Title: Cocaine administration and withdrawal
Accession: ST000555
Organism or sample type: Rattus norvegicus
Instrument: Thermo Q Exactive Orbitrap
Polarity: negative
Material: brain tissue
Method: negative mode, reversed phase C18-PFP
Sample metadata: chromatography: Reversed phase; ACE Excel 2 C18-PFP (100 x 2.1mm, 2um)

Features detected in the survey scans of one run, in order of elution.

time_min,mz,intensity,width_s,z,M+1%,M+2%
5.18,746.6,6.4e3,4,-,-,-
5.18,686.8,5.9e3,7,-,-,-
5.18,385.3,1.4e4,3,-,-,-
5.18,101.0,1.4e4,69,-,-,-
5.18,320.3,9.9e3,4,-,-,-
5.18,954.7,9.7e3,2,-,-,-
5.18,770.9,9.6e3,2,-,-,-
5.18,187.2,8.8e3,2,-,-,-
5.18,751.5,8.1e3,2,-,-,-
5.18,489.3,7.0e3,9,-,-,-
5.18,943.2,6.9e3,2,-,-,-
5.18,513.4,5.7e3,2,-,-,-
5.19,291.3,2.4e4,2,-,-,-
5.19,415.0,2.0e4,4,1,42,-
5.19,417.3,1.6e4,5,-,-,-
5.19,370.3,1.5e4,2,-,-,-
5.19,433.2,1.5e4,3,-,-,-
5.19,481.3,1.2e4,5,1,45,-
5.19,418.3,1.2e4,2,-,-,-
5.19,898.3,8.8e3,4,-,-,-
5.19,435.2,7.3e3,6,-,-,-
5.19,916.4,6.8e3,3,-,-,-
5.19,595.4,6.5e3,3,-,-,-
5.19,715.4,5.9e3,4,-,-,-
5.19,650.6,5.8e3,3,-,-,-
5.19,591.6,5.7e3,3,-,-,-
5.20,959.0,1.1e4,8,-,-,-
5.20,369.3,9.0e3,6,-,-,-
5.20,268.1,8.5e3,6,-,-,-
5.20,377.1,7.9e3,6,-,-,-
5.20,712.7,7.7e3,5,-,-,-
5.20,856.6,7.2e3,2,-,-,-
5.20,823.5,6.8e3,3,-,-,-
5.20,590.4,6.0e3,2,-,-,-
5.20,607.5,5.8e3,3,-,-,-
5.20,387.1,2.8e4,1,1,27,-
5.20,541.3,2.8e4,2,1,49,-
5.20,562.9,2.1e4,1,-,-,-
5.20,195.2,1.2e4,2,-,-,-
5.20,624.6,1.1e4,3,-,-,-
5.20,883.5,1.0e4,2,-,-,-
5.20,744.0,9.6e3,4,-,-,-
5.20,419.1,9.0e3,2,-,-,-
5.20,219.2,8.3e3,7,-,-,-
5.20,649.5,7.0e3,4,-,-,-
5.20,846.5,6.4e3,4,-,-,-
5.20,892.2,6.0e3,4,-,-,-
5.21,277.2,3.5e4,2,-,-,-
5.21,145.0,1.4e4,83,-,-,-
5.21,896.6,1.2e4,5,-,-,-
5.21,885.5,1.1e4,4,-,-,-
5.21,309.3,1.0e4,4,-,-,-
5.21,410.3,8.9e3,8,-,-,-
5.21,917.2,8.7e3,2,-,-,-
5.21,366.3,8.0e3,3,-,-,-
5.21,698.5,7.7e3,8,-,-,-
5.21,976.3,7.5e3,3,-,-,-
5.21,813.1,7.3e3,3,-,-,-
5.21,821.7,6.7e3,5,-,-,-
5.21,919.3,5.8e3,4,-,-,-
5.22,457.4,4.9e4,2,-,-,-
5.22,403.2,3.1e4,3,1,35,-
5.22,339.4,3.0e4,6,-,-,-
5.22,938.9,1.8e4,3,-,-,-
5.22,371.2,1.6e4,5,-,-,-
5.22,340.4,1.4e4,6,-,-,-
5.22,197.2,1.2e4,4,-,-,-
5.22,306.3,1.1e4,4,-,-,-
5.22,443.3,1.1e4,4,-,-,-
5.22,833.4,9.0e3,3,-,-,-
5.22,961.2,8.9e3,2,-,-,-
5.22,669.6,8.7e3,2,-,-,-
5.22,175.1,7.6e3,5,-,-,-
5.22,826.3,6.7e3,6,-,-,-
5.22,853.7,5.6e3,4,-,-,-
5.22,357.0,4.3e4,3,-,-,-
5.22,239.2,3.9e4,2,-,-,-
5.22,685.5,3.7e4,1,-,-,-
5.22,381.0,3.6e4,2,1,29,-
5.22,582.4,1.9e4,2,1,49,-
5.22,307.3,1.8e4,4,-,-,-
5.22,243.3,1.8e4,3,-,-,-
5.22,258.2,1.7e4,2,-,-,-
5.22,431.1,1.6e4,2,-,-,-
5.22,958.5,1.5e4,1,-,-,-
5.22,414.3,1.5e4,3,-,-,-
5.22,454.2,1.2e4,2,-,-,-
5.22,490.2,1.1e4,3,-,-,-
5.22,689.5,1.1e4,4,-,-,-
5.22,413.3,1.1e4,3,-,-,-
5.22,671.6,9.7e3,6,-,-,-
5.22,965.7,9.5e3,4,-,-,-
5.22,921.5,9.0e3,4,-,-,-
5.22,801.2,8.6e3,2,-,-,-
5.22,643.3,7.0e3,5,-,-,-
5.22,969.7,7.0e3,2,-,-,-
5.22,695.1,6.5e3,2,-,-,-
5.22,770.4,6.1e3,4,-,-,-
5.23,580.8,4.3e4,2,-,-,-
5.23,274.1,3.7e4,3,-,-,-
5.23,873.3,2.4e4,1,-,-,-
5.23,536.5,2.4e4,3,-,-,-
5.23,604.3,2.2e4,4,-,-,-
5.23,373.2,1.5e4,3,-,-,-
5.23,802.5,1.3e4,2,-,-,-
5.23,342.2,1.3e4,4,-,-,-
5.23,545.5,1.3e4,2,-,-,-
5.23,608.4,1.3e4,5,-,-,-
5.23,675.2,1.1e4,2,-,-,-
5.23,707.4,1.1e4,3,-,-,-
5.23,173.0,1.1e4,3,-,-,-
5.23,897.8,1.0e4,5,-,-,-
5.23,848.7,9.9e3,3,1,67,-
5.23,740.6,9.0e3,5,-,-,-
5.23,911.2,8.2e3,4,-,-,-
5.23,406.3,7.8e3,4,-,-,-
5.23,774.4,7.8e3,4,-,-,-
5.23,390.2,7.3e3,5,-,-,-
5.24,546.6,4.6e4,2,1,25,-
5.24,435.4,3.9e4,2,-,-,-
5.24,461.3,3.8e4,2,-,-,-
5.24,861.6,3.4e4,4,1,83,-
5.24,521.4,3.3e4,2,-,-,-
5.24,901.4,3.0e4,4,-,-,-
5.24,449.6,2.5e4,2,-,-,-
5.24,618.8,2.4e4,2,-,-,-
5.24,358.3,2.2e4,2,-,-,-
5.24,343.3,2.1e4,2,-,-,-
5.24,635.7,1.9e4,3,-,-,-
5.24,682.7,1.9e4,3,-,-,-
5.24,936.3,1.8e4,3,-,-,-
5.24,584.1,1.7e4,3,-,-,-
5.24,86.9,1.6e4,2,-,-,-
5.24,578.3,1.5e4,2,-,-,-
5.24,595.0,1.5e4,2,-,-,-
5.24,135.0,1.3e4,4,-,-,-
5.24,555.4,1.2e4,3,-,-,-
5.24,914.2,1.1e4,4,-,-,-
5.24,616.3,1.1e4,2,-,-,-
5.24,983.0,1.1e4,4,-,-,-
5.24,668.5,1.0e4,4,-,-,-
5.24,678.3,1.0e4,6,-,-,-
5.24,566.3,7.3e3,4,-,-,-
5.24,909.1,7.2e3,3,-,-,-
5.24,589.3,5.7e3,11,-,-,-
5.24,346.3,4.7e4,2,-,-,-
5.24,516.3,4.2e4,2,1,33,-
5.24,670.6,2.3e4,3,-,-,-
5.24,714.9,2.2e4,3,-,-,-
5.24,599.6,2.1e4,2,-,-,-
5.24,604.7,2.0e4,2,-,-,-
5.24,970.4,2.0e4,3,-,-,-
5.24,653.5,1.9e4,3,-,-,-
5.24,713.5,1.8e4,2,-,-,-
5.24,878.4,1.7e4,4,-,-,-
5.24,486.1,1.7e4,3,-,-,-
5.24,671.2,1.7e4,4,-,-,-
5.24,375.8,1.6e4,3,-,-,-
5.24,694.2,1.4e4,3,-,-,-
5.24,627.5,1.3e4,3,-,-,-
5.24,205.1,1.3e4,4,-,-,-
5.24,765.3,1.3e4,3,-,-,-
5.24,738.4,1.3e4,5,-,-,-
5.24,595.9,1.3e4,3,-,-,-
5.24,379.3,1.2e4,3,-,-,-
5.24,209.2,1.1e4,5,-,-,-
5.24,836.5,1.1e4,6,-,-,-
5.24,326.3,1.1e4,4,-,-,-
5.24,804.9,1.0e4,5,-,-,-
5.24,560.6,9.2e3,7,-,-,-
5.24,734.4,9.0e3,4,-,-,-
5.24,362.5,8.6e3,3,-,-,-
5.24,696.1,8.3e3,5,-,-,-
5.24,511.7,8.0e3,4,-,-,-
5.24,116.1,6.8e3,6,-,-,-
5.25,321.3,4.1e4,2,-,-,-
5.25,425.2,3.2e4,2,-,-,-
5.25,687.2,2.7e4,3,1,58,-
5.25,950.3,2.3e4,2,-,-,-
5.25,570.0,2.3e4,2,-,-,-
5.25,92.9,2.1e4,3,-,-,-
5.25,472.5,2.0e4,2,-,-,-
5.25,412.3,1.8e4,2,-,-,-
5.25,512.5,1.8e4,4,-,-,-
5.25,808.2,1.6e4,2,-,-,-
5.25,884.4,1.5e4,3,-,-,-
5.25,554.2,1.4e4,3,-,-,-
5.25,799.9,1.4e4,3,-,-,-
5.25,367.5,1.2e4,3,-,-,-
5.25,448.2,1.1e4,2,-,-,-
5.25,746.6,1.1e4,3,-,-,-
5.25,407.3,1.0e4,3,-,-,-
5.25,798.3,9.2e3,3,-,-,-
5.25,203.1,6.8e3,3,-,-,-
5.25,815.9,6.3e3,4,-,-,-
5.25,155.0,6.2e3,5,-,-,-
5.25,85.0,6.2e3,9,-,-,-
5.25,701.4,6.1e3,2,-,-,-
5.25,732.5,5.9e3,5,-,-,-
5.26,317.3,2.3e4,2,-,-,-
5.26,630.7,1.8e4,3,-,-,-
5.26,821.4,1.6e4,3,-,-,-
5.26,648.7,1.5e4,2,-,-,-
5.26,449.1,1.5e4,4,-,-,-
5.26,916.2,1.5e4,2,-,-,-
5.26,565.2,1.3e4,4,-,-,-
5.26,392.3,1.2e4,2,-,-,-
5.26,318.2,1.2e4,3,-,-,-
5.26,585.3,1.1e4,3,-,-,-
5.26,912.5,1.0e4,2,1,90,-
5.26,962.1,9.8e3,5,-,-,-
5.26,567.4,4.4e4,2,-,-,-
5.26,359.2,3.6e4,3,1,29,-
5.26,888.5,3.1e4,4,-,-,-
5.26,383.1,2.6e4,3,-,-,-
5.26,221.3,1.9e4,2,-,-,-
5.26,473.4,1.8e4,2,-,-,-
5.26,859.8,1.6e4,4,-,-,-
5.26,479.5,1.1e4,2,-,-,-
5.26,424.3,1.1e4,3,-,-,-
5.26,810.7,1.0e4,3,-,-,-
5.26,949.4,7.8e3,5,-,-,-
5.26,246.0,6.0e3,3,-,-,-
5.27,682.3,4.9e4,1,-,-,-
5.27,395.0,3.9e4,3,-,-,-
5.27,372.9,3.2e4,2,-,-,-
5.27,309.3,2.9e4,2,-,-,-
5.27,375.2,2.0e4,5,-,-,-
5.27,572.4,1.8e4,3,-,-,-
5.27,95.0,1.5e4,1,-,-,-
5.27,877.3,1.3e4,5,-,-,-
5.27,713.8,1.1e4,2,-,-,-
5.27,847.9,1.0e4,3,-,-,-
5.27,915.1,8.9e3,5,-,-,-
5.27,187.1,8.5e3,2,-,-,-
5.27,654.5,7.8e3,2,-,-,-
5.27,951.3,4.9e4,4,-,-,-
5.27,333.4,4.9e4,3,-,-,-
5.27,284.8,4.0e4,2,-,-,-
5.27,514.6,2.2e4,3,-,-,-
5.27,704.7,1.8e4,2,-,-,-
5.27,833.5,1.7e4,3,-,-,-
5.27,455.2,1.6e4,1,-,-,-
5.27,396.4,1.6e4,5,-,-,-
5.27,113.0,1.4e4,5,-,-,-
5.27,335.3,1.4e4,1,-,-,-
5.27,644.1,1.3e4,3,-,-,-
5.27,384.2,1.2e4,6,-,-,-
5.27,640.2,1.2e4,3,-,-,-
5.27,389.3,1.1e4,2,-,-,-
5.27,607.9,1.0e4,3,-,-,-
5.27,958.2,1.0e4,1,-,-,-
5.27,926.0,8.1e3,2,-,-,-
5.28,889.2,3.5e4,7,-,-,-
5.28,683.0,2.4e4,3,-,-,-
5.28,606.3,1.8e4,5,-,-,-
5.28,880.4,9.6e3,3,-,-,-
5.28,442.3,8.4e3,1,-,-,-
5.28,729.7,7.9e3,2,-,-,-
5.28,117.1,6.5e3,4,-,-,-
5.28,561.6,6.5e3,1,-,-,-
5.29,421.4,4.3e4,1,-,-,-
5.29,876.1,3.9e4,3,-,-,-
5.29,672.6,3.1e4,3,-,-,-
5.29,858.7,2.3e4,3,-,-,-
5.29,559.4,2.3e4,2,-,-,-
5.29,675.4,2.1e4,2,-,-,-
5.29,393.5,2.0e4,4,-,-,-
5.29,583.8,2.0e4,1,-,-,-
5.29,699.8,1.6e4,3,-,-,-
5.29,942.2,1.4e4,2,-,-,-
5.29,610.3,1.3e4,2,-,-,-
5.29,343.4,1.6e4,2,-,-,-
5.29,881.0,1.1e4,2,-,-,-
5.30,446.4,3.5e4,2,-,-,-
5.30,157.1,2.6e4,3,-,-,-
5.30,361.2,2.4e4,7,-,-,-
5.30,393.0,2.0e4,3,-,-,-
5.30,319.2,1.9e4,4,-,-,-
5.30,360.4,2.5e4,2,-,-,-
5.30,129.1,2.0e4,2,-,-,-
5.31,861.8,4.5e4,3,-,-,-
5.31,497.6,2.4e4,2,-,-,-
5.32,493.1,3.8e4,3,-,-,-
5.32,171.2,3.1e4,5,-,-,-
5.32,476.4,3.7e4,4,-,-,-
5.34,337.2,2.8e4,4,-,-,-
5.34,367.1,2.6e4,4,-,-,-
5.37,950.4,4.0e4,2,-,-,-
5.37,824.5,3.9e4,3,-,-,-
5.38,525.5,4.0e4,3,-,-,-
5.38,199.3,3.6e4,3,-,-,-
5.38,157.1,1.9e4,3,-,-,-
5.39,861.5,4.5e4,5,-,-,-
5.39,403.4,4.3e4,3,-,-,-
5.39,381.3,3.6e4,1,-,-,-
5.39,664.1,3.3e4,5,-,-,-
5.39,626.3,3.3e4,3,-,-,-
5.39,627.4,2.9e4,2,-,-,-
5.41,101.1,2.9e4,3,-,-,-
5.42,436.3,3.9e4,3,-,-,-
5.43,446.4,3.3e4,4,-,-,-
5.43,877.1,4.2e4,3,-,-,-
5.47,403.4,4.8e4,3,-,-,-
5.47,379.0,4.5e4,3,-,-,-
5.47,377.7,2.4e4,3,-,-,-
5.47,424.4,3.7e4,1,-,-,-
5.48,377.1,4.1e4,2,-,-,-
5.48,573.5,3.0e4,2,-,-,-
5.48,548.8,3.0e4,2,-,-,-
5.48,425.4,2.7e4,1,-,-,-
5.48,417.2,2.5e4,2,-,-,-
5.48,558.4,2.5e4,2,-,-,-
5.48,547.4,2.4e4,3,-,-,-
5.48,423.4,2.3e4,1,-,-,-
5.48,693.5,1.7e4,2,-,-,-
5.49,427.1,4.7e4,2,-,-,-
5.49,512.3,3.8e4,1,-,-,-
5.49,415.1,3.7e4,1,-,-,-
5.49,367.0,3.4e4,2,-,-,-
5.49,699.5,2.8e4,2,1,43,-
5.49,405.2,2.6e4,2,-,-,-
5.49,513.3,2.2e4,3,-,-,-
5.49,412.4,1.4e4,2,-,-,-
5.49,273.3,1.3e4,2,-,-,-
5.49,151.1,7.1e3,2,-,-,-
5.49,878.5,4.9e4,5,-,-,-
5.49,683.2,3.6e4,2,-,-,-
5.49,720.8,2.0e4,2,-,-,-
5.49,503.1,1.9e4,4,-,-,-
5.49,969.4,1.2e4,2,-,-,-
5.50,588.7,3.6e4,2,-,-,-
5.50,589.8,3.3e4,2,-,-,-
5.50,825.8,1.9e4,4,-,-,-
5.50,639.0,1.8e4,3,-,-,-
5.50,418.1,1.6e4,2,-,-,-
5.50,472.2,1.4e4,3,-,-,-
5.50,173.0,1.3e4,6,-,-,-
5.50,251.2,1.0e4,2,-,-,-
5.50,712.8,7.6e3,4,-,-,-
5.51,923.4,4.3e4,1,-,-,-
5.51,895.3,4.2e4,3,1,55,-
5.51,315.9,3.8e4,3,-,-,-
5.51,277.3,3.2e4,3,-,-,-
5.51,304.3,2.9e4,1,-,-,-
5.51,942.1,2.3e4,3,-,-,-
5.51,654.0,2.0e4,2,-,-,-
5.51,718.7,1.6e4,2,-,-,-
5.51,463.3,1.1e4,2,-,-,-
5.51,805.5,1.0e4,3,-,-,-
5.51,921.0,9.5e3,2,-,-,-
5.51,254.4,4.3e4,4,-,-,-
5.51,562.6,2.3e4,1,-,-,-
5.51,556.2,2.2e4,2,1,59,-
5.51,860.4,2.2e4,3,-,-,-
5.51,850.1,2.1e4,3,-,-,-
5.51,519.7,1.9e4,1,-,-,-
5.51,918.4,1.9e4,2,-,-,-
5.51,407.2,1.6e4,3,-,-,-
5.51,171.2,1.5e4,4,-,-,-
5.51,934.6,1.4e4,3,-,-,-
5.51,510.5,1.4e4,2,-,-,-
5.51,529.6,1.3e4,3,-,-,-
5.51,457.5,1.1e4,2,-,-,-
5.51,791.8,1.0e4,2,-,-,-
5.51,375.3,9.9e3,7,-,-,-
5.51,906.6,9.8e3,2,-,-,-
5.51,610.1,7.8e3,3,-,-,-
5.52,561.5,3.3e4,2,-,-,-
5.52,524.5,3.2e4,2,-,-,-
5.52,952.8,2.9e4,3,1,87,-
5.52,515.6,2.6e4,2,-,-,-
5.52,237.2,2.4e4,2,-,-,-
5.52,382.1,2.2e4,3,-,-,-
5.52,383.3,2.2e4,3,-,-,-
5.52,789.4,2.1e4,2,-,-,-
5.52,883.1,2.0e4,3,-,-,-
5.52,537.4,1.9e4,3,-,-,-
5.52,109.1,1.3e4,1,-,-,-
5.52,668.7,1.2e4,4,-,-,-
5.52,159.1,1.0e4,4,-,-,-
5.52,815.3,9.6e3,2,-,-,-
5.52,153.1,7.7e3,2,-,-,-
5.52,804.4,6.8e3,2,-,-,-
5.52,461.5,6.3e3,5,-,-,-
5.52,349.3,4.7e4,1,-,-,-
5.52,760.5,3.3e4,4,-,-,-
5.52,366.6,3.1e4,2,-,-,-
5.52,404.6,2.3e4,3,-,-,-
5.52,439.1,2.2e4,2,-,-,-
5.52,115.0,2.1e4,4,-,-,-
5.52,957.4,1.6e4,3,1,89,-
5.52,485.4,1.6e4,1,-,-,-
5.52,199.2,1.5e4,4,-,-,-
5.52,367.5,1.4e4,4,-,-,-
5.52,113.0,1.2e4,4,-,-,-
5.52,981.7,1.2e4,3,-,-,-
5.52,658.1,1.0e4,2,-,-,-
5.52,607.0,1.0e4,4,-,-,-
5.52,941.4,1.0e4,3,-,-,-
